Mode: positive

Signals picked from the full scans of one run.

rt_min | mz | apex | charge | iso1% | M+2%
0.96 | 184.001 | 3.4e3 | - | - | -
0.96 | 220.023 | 3.8e3 | - | - | -
0.96 | 162.007 | 3.2e3 | - | - | -
0.97 | 233.112 | 1.3e4 | - | - | -
0.97 | 273.955 | 7.6e3 | - | - | -
0.97 | 118.122 | 4.8e3 | - | - | -
0.97 | 255.942 | 5.7e3 | - | - | -
0.97 | 139.989 | 4.2e3 | - | - | -
0.97 | 231.904 | 3.2e3 | - | - | -
0.98 | 176.037 | 1.2e4 | - | - | -
0.98 | 231.907 | 3.4e3 | - | - | -
1.00 | 275.090 | 6.1e3 | - | - | -
1.00 | 301.143 | 1.2e4 | - | - | -
1.00 | 347.149 | 1.1e4 | - | - | -
1.00 | 432.236 | 1.0e4 | - | - | -
1.00 | 319.153 | 9.3e3 | - | - | -
1.00 | 200.076 | 6.8e3 | - | - | -
1.00 | 470.186 | 6.7e3 | 1 | 21 | -
1.00 | 364.139 | 4.5e3 | - | - | -
1.01 | 234.065 | 8.3e3 | - | - | -
1.01 | 233.046 | 6.5e3 | - | - | -
1.01 | 300.005 | 6.4e3 | - | - | -
1.01 | 399.109 | 5.9e3 | - | - | -
1.01 | 232.026 | 4.1e3 | - | - | -
1.01 | 429.550 | 4.0e3 | 2 | 36 | -
1.02 | 88.952 | 2.5e4 | - | - | -
1.02 | 141.000 | 2.2e4 | - | - | -
1.02 | 77.038 | 1.9e4 | - | - | -
1.02 | 276.068 | 1.7e4 | - | - | -
1.02 | 198.941 | 1.7e4 | - | - | -
1.02 | 88.021 | 1.4e4 | - | - | -
1.02 | 273.955 | 1.4e4 | - | - | -
1.02 | 432.552 | 4.3e3 | - | - | -
1.02 | 101.949 | 4.2e3 | - | - | -
1.02 | 216.952 | 3.4e3 | - | - | -
1.03 | 673.084 | 4.6e3 | 1 | 30 | -
1.04 | 170.065 | 1.5e4 | 2 | 19 | -
1.04 | 136.062 | 1.1e4 | - | - | -
1.04 | 193.068 | 5.6e3 | 2 | 24 | -
1.04 | 357.077 | 3.8e3 | - | - | -
1.04 | 267.056 | 8.3e3 | - | - | -
1.04 | 242.562 | 4.8e3 | - | - | -
1.04 | 749.073 | 3.5e3 | 1 | 26 | -
1.05 | 318.068 | 2.2e4 | 2 | 37 | -
1.05 | 355.074 | 2.1e4 | - | - | -
1.05 | 130.050 | 1.9e4 | - | - | -
1.05 | 337.041 | 1.8e4 | 2 | 38 | -
1.05 | 635.135 | 1.8e4 | 1 | 29 | 21
1.05 | 275.566 | 1.3e4 | - | - | -
1.05 | 353.016 | 8.9e3 | 2 | 27 | -
1.05 | 409.084 | 7.2e3 | 1 | 18 | 12
1.05 | 338.041 | 6.3e3 | 2 | 34 | -
1.05 | 689.054 | 4.9e3 | 1 | 32 | 21
1.05 | 230.358 | 4.3e3 | - | - | -
1.05 | 613.412 | 3.3e3 | - | - | -
1.05 | 327.056 | 2.5e4 | 2 | 23 | -
1.05 | 298.571 | 1.8e4 | 2 | 25 | -
1.05 | 538.126 | 1.3e4 | 1 | 22 | 11
1.05 | 275.569 | 1.3e4 | - | - | -
1.05 | 307.400 | 1.0e4 | - | - | -
1.05 | 319.068 | 8.2e3 | - | - | -
1.05 | 269.566 | 6.9e3 | - | - | -
1.05 | 412.986 | 6.6e3 | 2 | 29 | -
1.05 | 394.017 | 5.8e3 | - | - | -
1.05 | 202.372 | 4.6e3 | - | - | -
1.06 | 334.043 | 9.6e3 | 2 | 26 | -
1.06 | 217.707 | 9.1e3 | - | - | -
1.06 | 328.054 | 4.5e3 | 2 | 34 | -
1.06 | 405.002 | 3.8e3 | 2 | 31 | -
1.06 | 447.053 | 3.7e3 | 3 | 60 | -
1.06 | 292.050 | 3.3e3 | - | - | -
1.06 | 364.006 | 3.7e3 | - | - | -
1.07 | 261.057 | 4.1e3 | - | - | -
1.08 | 236.995 | 3.6e3 | - | - | -
1.10 | 189.007 | 7.1e3 | 1 | 15 | -
1.11 | 185.023 | 5.2e3 | - | - | -
1.11 | 241.983 | 3.3e3 | - | - | -
1.12 | 130.966 | 1.4e4 | - | - | -
1.13 | 183.999 | 4.4e3 | - | - | -
1.13 | 208.943 | 3.8e3 | - | - | -
1.13 | 255.010 | 3.3e3 | - | - | -
1.15 | 265.083 | 1.0e4 | - | - | -
1.16 | 231.910 | 5.2e3 | - | - | -
1.16 | 311.123 | 3.9e3 | - | - | -
1.17 | 159.968 | 1.0e4 | - | - | -
1.18 | 158.961 | 7.4e3 | - | - | -
1.18 | 280.092 | 4.2e3 | 1 | 14 | -
1.19 | 231.907 | 5.0e3 | - | - | -
1.19 | 272.933 | 5.0e3 | - | - | -
1.19 | 129.980 | 3.6e3 | - | - | -
1.20 | 272.936 | 4.3e3 | - | - | -
1.22 | 137.970 | 3.4e3 | - | - | -
1.23 | 241.976 | 3.2e3 | - | - | -
1.23 | 255.945 | 8.3e3 | 1 | 20 | -
1.23 | 241.153 | 6.5e3 | - | - | -
1.23 | 185.115 | 5.5e3 | - | - | -
1.23 | 241.979 | 3.5e3 | - | - | -
1.24 | 202.013 | 3.8e3 | - | - | -
1.25 | 290.087 | 1.1e4 | - | - | -
1.26 | 236.999 | 4.0e3 | - | - | -
1.27 | 255.010 | 3.5e3 | - | - | -
1.27 | 236.073 | 2.4e4 | - | - | -
1.28 | 205.022 | 6.1e3 | 2 | 14 | -
1.29 | 370.051 | 3.3e3 | - | - | -
1.30 | 223.032 | 6.8e3 | - | - | -
1.30 | 145.004 | 3.5e3 | - | - | -
1.30 | 221.090 | 3.5e3 | - | - | -
1.30 | 272.936 | 4.6e3 | - | - | -
1.31 | 279.092 | 5.9e3 | 1 | 21 | -
1.31 | 249.052 | 4.9e3 | - | - | -
1.32 | 257.979 | 6.7e3 | - | - | -
1.34 | 156.041 | 6.7e3 | - | - | -
1.34 | 145.001 | 3.6e3 | - | - | -
1.34 | 274.965 | 3.3e3 | - | - | -
1.36 | 185.559 | 3.8e3 | - | - | -
1.36 | 289.927 | 3.8e3 | - | - | -
1.36 | 146.976 | 3.3e3 | - | - | -
1.36 | 158.027 | 2.7e4 | - | - | -
1.36 | 130.015 | 4.0e3 | - | - | -
1.37 | 307.907 | 3.4e3 | - | - | -
1.37 | 220.023 | 5.7e3 | - | - | -
1.37 | 239.966 | 4.1e3 | - | - | -
1.37 | 279.910 | 3.4e3 | - | - | -
1.38 | 139.018 | 6.2e3 | - | - | -
1.38 | 218.974 | 4.9e3 | - | - | -
1.38 | 182.985 | 4.2e3 | - | - | -
1.38 | 236.999 | 4.1e3 | - | - | -
1.38 | 215.093 | 7.5e3 | - | - | -
1.38 | 239.101 | 4.5e3 | - | - | -
1.39 | 255.945 | 8.1e3 | - | - | -
1.39 | 272.933 | 5.2e3 | - | - | -
1.45 | 241.156 | 5.2e3 | - | - | -
1.47 | 306.081 | 2.3e4 | - | - | -
1.47 | 322.054 | 5.8e3 | - | - | -
1.47 | 355.069 | 4.4e3 | - | - | -
1.47 | 193.003 | 1.6e4 | - | - | -
1.47 | 396.098 | 4.4e3 | - | - | -
1.48 | 229.152 | 1.2e4 | - | - | -
1.48 | 370.030 | 1.1e4 | - | - | -
1.48 | 237.989 | 9.8e3 | - | - | -
1.48 | 216.017 | 6.8e3 | - | - | -
1.48 | 368.051 | 5.1e3 | - | - | -
1.48 | 517.998 | 3.2e3 | - | - | -
1.48 | 159.027 | 2.2e4 | - | - | -
1.48 | 269.089 | 1.6e4 | 1 | 14 | -
1.48 | 412.077 | 1.3e4 | - | - | -
1.48 | 153.058 | 9.9e3 | - | - | -
1.48 | 388.040 | 9.2e3 | - | - | -
1.48 | 369.012 | 6.1e3 | - | - | -
1.48 | 464.077 | 4.9e3 | 1 | 24 | -
1.48 | 311.030 | 4.8e3 | 1 | 20 | -
1.48 | 423.014 | 4.2e3 | - | - | -
1.48 | 413.087 | 3.6e3 | - | - | -
1.48 | 490.060 | 3.6e3 | 2 | 75 | -
1.49 | 119.035 | 2.7e4 | - | - | -
1.49 | 638.110 | 2.5e4 | 1 | 21 | -
1.49 | 422.102 | 2.4e4 | 2 | 37 | -
1.49 | 137.320 | 2.0e4 | - | - | -
1.49 | 621.121 | 1.9e4 | 1 | 37 | 11
1.49 | 222.040 | 1.4e4 | - | - | -
1.49 | 559.580 | 1.3e4 | - | - | -
1.49 | 429.066 | 1.1e4 | - | - | -
1.49 | 205.021 | 1.0e4 | - | - | -
1.49 | 337.063 | 9.8e3 | 1 | 26 | 32
1.49 | 135.030 | 9.7e3 | - | - | -
1.49 | 556.142 | 9.3e3 | 2 | 57 | -
1.49 | 309.043 | 9.0e3 | - | - | -
1.49 | 156.020 | 7.6e3 | - | - | -
1.49 | 429.608 | 6.6e3 | 2 | 43 | -
1.49 | 356.080 | 5.7e3 | 2 | 28 | -
1.49 | 234.028 | 4.4e3 | - | - | -
1.49 | 414.112 | 3.8e3 | 2 | 49 | -
1.49 | 154.021 | 1.2e4 | 2 | 14 | -
1.49 | 482.997 | 9.1e3 | 1 | 21 | -
1.49 | 288.063 | 7.2e3 | - | - | -
1.49 | 216.020 | 6.8e3 | - | - | -
1.49 | 673.083 | 6.1e3 | 1 | 26 | -
1.49 | 357.035 | 4.7e3 | - | - | -
1.49 | 405.003 | 4.0e3 | - | - | -
1.49 | 174.993 | 3.7e3 | - | - | -
1.50 | 308.046 | 1.3e4 | - | - | -
1.50 | 499.986 | 4.9e3 | - | - | -
1.52 | 88.953 | 2.6e4 | - | - | -
1.52 | 77.038 | 1.7e4 | - | - | -
1.52 | 198.940 | 1.4e4 | 1 | 13 | -
1.52 | 163.027 | 1.3e4 | - | - | -
1.52 | 188.921 | 1.2e4 | - | - | -
1.52 | 88.022 | 1.1e4 | - | - | -
1.52 | 220.874 | 8.9e3 | - | - | -
1.52 | 350.832 | 8.0e3 | - | - | -
1.52 | 231.907 | 7.6e3 | - | - | -
1.52 | 100.110 | 6.0e3 | - | - | -
1.52 | 382.072 | 4.9e3 | - | - | -
1.52 | 216.951 | 4.0e3 | - | - | -
1.52 | 467.023 | 3.8e3 | - | - | -
1.52 | 132.902 | 3.2e3 | - | - | -
1.56 | 241.156 | 3.7e3 | - | - | -
1.56 | 220.026 | 5.2e3 | - | - | -
1.57 | 255.945 | 8.3e3 | - | - | -
1.57 | 357.081 | 3.5e3 | 1 | 20 | -
1.58 | 218.977 | 4.1e3 | - | - | -
1.58 | 364.065 | 3.5e3 | - | - | -
1.59 | 283.165 | 3.6e3 | - | - | -
1.61 | 185.022 | 5.5e3 | - | - | -
1.62 | 185.113 | 5.3e3 | - | - | -
1.64 | 257.979 | 6.8e3 | - | - | -
1.65 | 272.933 | 4.9e3 | - | - | -
1.66 | 218.974 | 4.3e3 | - | - | -
1.66 | 111.010 | 4.5e3 | - | - | -
1.67 | 173.078 | 9.8e3 | - | - | -
1.67 | 255.010 | 3.6e3 | - | - | -
1.68 | 130.016 | 3.8e3 | - | - | -
1.68 | 218.151 | 1.0e4 | 1 | 13 | -
1.69 | 357.076 | 3.3e3 | - | - | -
1.69 | 306.061 | 6.5e3 | - | - | -
1.70 | 158.961 | 7.2e3 | - | - | -
1.70 | 218.977 | 4.6e3 | - | - | -
1.70 | 257.975 | 7.5e3 | - | - | -
1.70 | 187.056 | 6.3e3 | - | - | -
1.70 | 274.965 | 3.7e3 | - | - | -
1.71 | 128.019 | 2.3e4 | - | - | -
1.71 | 290.086 | 9.9e3 | - | - | -
1.71 | 220.026 | 7.0e3 | - | - | -
1.71 | 236.995 | 3.9e3 | - | - | -
1.71 | 290.945 | 9.1e3 | - | - | -
1.72 | 273.955 | 1.4e4 | - | - | -
1.72 | 118.122 | 9.9e3 | 1 | 8 | -
1.72 | 325.918 | 3.2e3 | - | - | -
1.74 | 162.007 | 5.0e3 | - | - | -
1.74 | 274.968 | 3.6e3 | - | - | -
1.74 | 307.907 | 3.3e3 | - | - | -
1.75 | 160.987 | 1.4e4 | - | - | -
1.75 | 79.018 | 8.1e3 | - | - | -
1.75 | 220.023 | 7.5e3 | - | - | -
1.76 | 203.034 | 9.8e3 | - | - | -
1.76 | 241.979 | 3.4e3 | - | - | -
1.77 | 262.166 | 1.9e4 | 1 | 12 | -
1.77 | 112.051 | 5.5e3 | - | - | -
1.77 | 334.028 | 5.0e3 | - | - | -
1.77 | 134.117 | 1.3e4 | - | - | -
1.78 | 159.027 | 1.5e4 | - | - | -
1.78 | 527.160 | 5.2e3 | - | - | -
1.78 | 220.999 | 5.0e3 | - | - | -
1.78 | 293.071 | 3.7e3 | - | - | -
1.78 | 276.075 | 4.8e3 | - | - | -
1.78 | 292.050 | 4.1e3 | - | - | -
1.78 | 389.200 | 3.7e3 | 1 | 20 | -
1.78 | 241.156 | 3.3e3 | - | - | -
1.79 | 257.979 | 7.4e3 | - | - | -
1.79 | 389.205 | 4.0e3 | - | - | -
1.80 | 431.137 | 4.1e3 | 1 | 21 | -
1.80 | 350.662 | 3.3e3 | 2 | 32 | -
1.80 | 453.122 | 4.6e3 | 1 | 18 | -
1.80 | 350.658 | 3.5e3 | 2 | 30 | -
1.81 | 255.010 | 3.3e3 | - | - | -
1.82 | 290.945 | 7.3e3 | - | - | -
1.82 | 272.936 | 5.0e3 | - | - | -
1.82 | 218.974 | 4.4e3 | - | - | -
1.83 | 297.109 | 1.3e4 | - | - | -
1.83 | 101.950 | 3.2e3 | - | - | -
1.83 | 218.977 | 4.4e3 | - | - | -
1.84 | 136.074 | 1.5e4 | - | - | -
1.84 | 174.054 | 1.1e4 | 1 | 10 | -
1.84 | 118.065 | 9.8e3 | - | - | -
1.84 | 94.066 | 6.7e3 | - | - | -
1.84 | 120.044 | 4.3e3 | - | - | -
1.84 | 293.043 | 3.7e3 | - | - | -
1.84 | 150.055 | 3.2e3 | - | - | -
1.85 | 603.261 | 4.3e3 | 1 | 31 | -
1.85 | 321.108 | 4.8e3 | 2 | 38 | -
1.85 | 236.995 | 3.6e3 | - | - | -
1.86 | 167.013 | 1.0e4 | - | - | -
1.87 | 334.520 | 1.9e4 | - | - | -
1.87 | 668.031 | 1.6e4 | - | - | -
1.87 | 383.011 | 6.0e3 | 2 | 27 | -
1.87 | 675.088 | 3.3e3 | - | - | -
1.87 | 653.108 | 2.5e4 | 1 | 20 | -
1.87 | 388.007 | 1.3e4 | - | - | -
1.87 | 278.071 | 1.1e4 | - | - | -
1.87 | 338.048 | 1.0e4 | 2 | 26 | -
1.87 | 355.540 | 7.4e3 | 2 | 31 | -
1.87 | 263.354 | 7.0e3 | - | - | -
1.87 | 652.061 | 6.5e3 | - | - | -
1.87 | 397.011 | 6.5e3 | 2 | 35 | -
1.87 | 118.121 | 6.3e3 | - | - | -
1.87 | 330.059 | 6.2e3 | - | - | -
1.87 | 374.009 | 5.4e3 | 2 | 28 | -
1.87 | 347.048 | 4.9e3 | - | - | -
1.87 | 257.351 | 4.9e3 | - | - | -
1.87 | 405.510 | 3.9e3 | 2 | 61 | -
1.87 | 396.502 | 3.4e3 | - | - | -
1.87 | 375.554 | 3.4e3 | - | - | -
1.87 | 380.019 | 3.2e3 | - | - | -
1.88 | 556.001 | 9.5e3 | - | - | -
1.88 | 324.058 | 5.5e3 | - | - | -
1.88 | 124.087 | 4.2e3 | - | - | -
1.88 | 420.079 | 4.0e3 | - | - | -
1.88 | 268.103 | 3.3e3 | - | - | -
1.88 | 574.124 | 3.2e3 | - | - | -
1.88 | 354.030 | 2.5e4 | 2 | 24 | -
1.88 | 669.106 | 2.1e4 | 1 | 22 | 5
1.88 | 153.041 | 1.4e4 | - | - | -
1.88 | 335.056 | 8.0e3 | 2 | 25 | -
1.88 | 518.054 | 7.5e3 | 1 | 21 | -
1.88 | 363.034 | 5.2e3 | - | - | -
1.88 | 294.537 | 5.2e3 | - | - | -
1.88 | 247.167 | 4.4e3 | - | - | -
1.88 | 252.071 | 4.1e3 | - | - | -
1.88 | 236.999 | 4.0e3 | - | - | -
1.88 | 405.012 | 3.5e3 | - | - | -
1.89 | 498.553 | 1.8e4 | - | - | -
1.89 | 499.049 | 8.6e3 | 1 | 17 | -
1.89 | 517.526 | 6.7e3 | - | - | -
1.89 | 462.004 | 5.5e3 | - | - | -
1.89 | 490.571 | 4.9e3 | - | - | -
1.89 | 502.028 | 4.3e3 | - | - | -
1.89 | 251.519 | 3.8e3 | - | - | -
1.89 | 707.052 | 3.7e3 | - | - | -
1.89 | 310.176 | 2.3e4 | 1 | 17 | -
1.89 | 487.575 | 5.6e3 | - | - | -
1.89 | 506.553 | 4.6e3 | 2 | 45 | -
1.90 | 487.040 | 9.0e3 | - | - | -
1.90 | 468.068 | 7.0e3 | 2 | 34 | -
1.90 | 254.161 | 5.6e3 | - | - | -
1.90 | 506.014 | 3.5e3 | - | - | -
1.90 | 692.049 | 3.4e3 | - | - | -
1.90 | 654.095 | 1.6e4 | - | - | -
1.90 | 131.049 | 1.5e4 | 1 | 12 | -
1.90 | 263.068 | 7.8e3 | - | - | -
1.90 | 346.527 | 5.1e3 | - | - | -
1.90 | 245.061 | 4.7e3 | - | - | -
1.90 | 355.532 | 3.9e3 | - | - | -
1.90 | 935.126 | 3.8e3 | 1 | 37 | -
1.90 | 272.017 | 3.4e3 | - | - | -
1.91 | 369.111 | 2.6e4 | 1 | 18 | -
1.91 | 102.046 | 2.2e4 | - | - | -
1.91 | 91.054 | 2.0e4 | 1 | 9 | -
1.91 | 119.072 | 1.8e4 | - | - | -
1.91 | 267.029 | 1.4e4 | - | - | -
1.91 | 93.069 | 1.2e4 | - | - | -
1.91 | 77.038 | 1.0e4 | - | - | -
1.91 | 188.068 | 1.0e4 | - | - | -
1.91 | 339.065 | 9.6e3 | 2 | 22 | -
1.91 | 302.003 | 9.6e3 | - | - | -
1.91 | 204.033 | 9.4e3 | - | - | -
1.91 | 333.990 | 8.8e3 | - | - | -
1.91 | 279.092 | 8.1e3 | - | - | -
1.91 | 117.057 | 6.3e3 | - | - | -
1.91 | 572.137 | 6.2e3 | - | - | -
1.91 | 453.063 | 5.5e3 | - | - | -
1.91 | 210.053 | 5.1e3 | - | - | -
1.91 | 391.094 | 5.0e3 | - | - | -
1.91 | 677.121 | 4.7e3 | - | - | -
1.91 | 107.049 | 3.2e3 | - | - | -
1.91 | 247.128 | 6.6e3 | - | - | -
1.91 | 358.037 | 4.2e3 | - | - | -
1.91 | 351.998 | 3.6e3 | - | - | -
1.92 | 550.117 | 9.0e3 | 1 | 23 | -
1.92 | 491.585 | 7.6e3 | 2 | 35 | -
1.92 | 510.560 | 4.4e3 | 2 | 44 | -
1.92 | 592.612 | 4.0e3 | - | - | -
1.92 | 589.138 | 1.2e4 | - | - | -
1.92 | 439.595 | 7.0e3 | - | - | -
1.92 | 314.045 | 4.7e3 | - | - | -
1.93 | 306.051 | 1.5e4 | 2 | 21 | -
1.93 | 573.143 | 1.2e4 | 1 | 22 | -
1.93 | 462.102 | 9.8e3 | 1 | 16 | -
1.93 | 315.054 | 4.4e3 | - | - | -
1.93 | 447.055 | 4.3e3 | - | - | -
1.93 | 476.036 | 3.9e3 | - | - | -
1.93 | 287.076 | 3.6e3 | - | - | -
1.93 | 593.104 | 3.4e3 | 2 | 47 | -
1.93 | 348.068 | 3.3e3 | - | - | -
1.93 | 298.115 | 1.2e4 | - | - | -
1.93 | 459.066 | 6.1e3 | - | - | -
1.93 | 612.082 | 3.6e3 | - | - | -
1.94 | 617.203 | 1.8e4 | - | - | -
1.94 | 600.605 | 4.1e3 | 2 | 46 | -
1.94 | 357.246 | 3.9e3 | - | - | -
1.94 | 440.968 | 7.1e3 | - | - | -
1.94 | 467.060 | 5.9e3 | - | - | -
1.94 | 587.619 | 5.8e3 | 3 | 89 | -
1.94 | 600.066 | 3.8e3 | - | - | -
1.94 | 450.704 | 3.4e3 | - | - | -
1.94 | 195.966 | 3.3e3 | - | - | -
1.95 | 459.600 | 6.2e3 | - | - | -
1.95 | 448.085 | 4.4e3 | 2 | 38 | -
1.95 | 581.092 | 3.9e3 | 2 | 46 | -
1.95 | 220.026 | 3.3e3 | - | - | -
1.96 | 401.212 | 5.3e3 | 1 | 21 | -
1.96 | 499.115 | 4.8e3 | - | - | -
1.96 | 478.575 | 4.3e3 | - | - | -
1.96 | 220.023 | 3.5e3 | - | - | -
1.96 | 240.102 | 1.6e4 | 1 | 16 | -
1.96 | 447.549 | 5.4e3 | - | - | -
1.97 | 488.461 | 2.7e4 | - | - | -
1.97 | 526.183 | 1.6e4 | - | - | -
1.97 | 176.067 | 1.3e4 | 3 | 25 | -
1.97 | 282.569 | 1.3e4 | - | - | -
1.97 | 510.213 | 1.1e4 | 1 | 24 | -
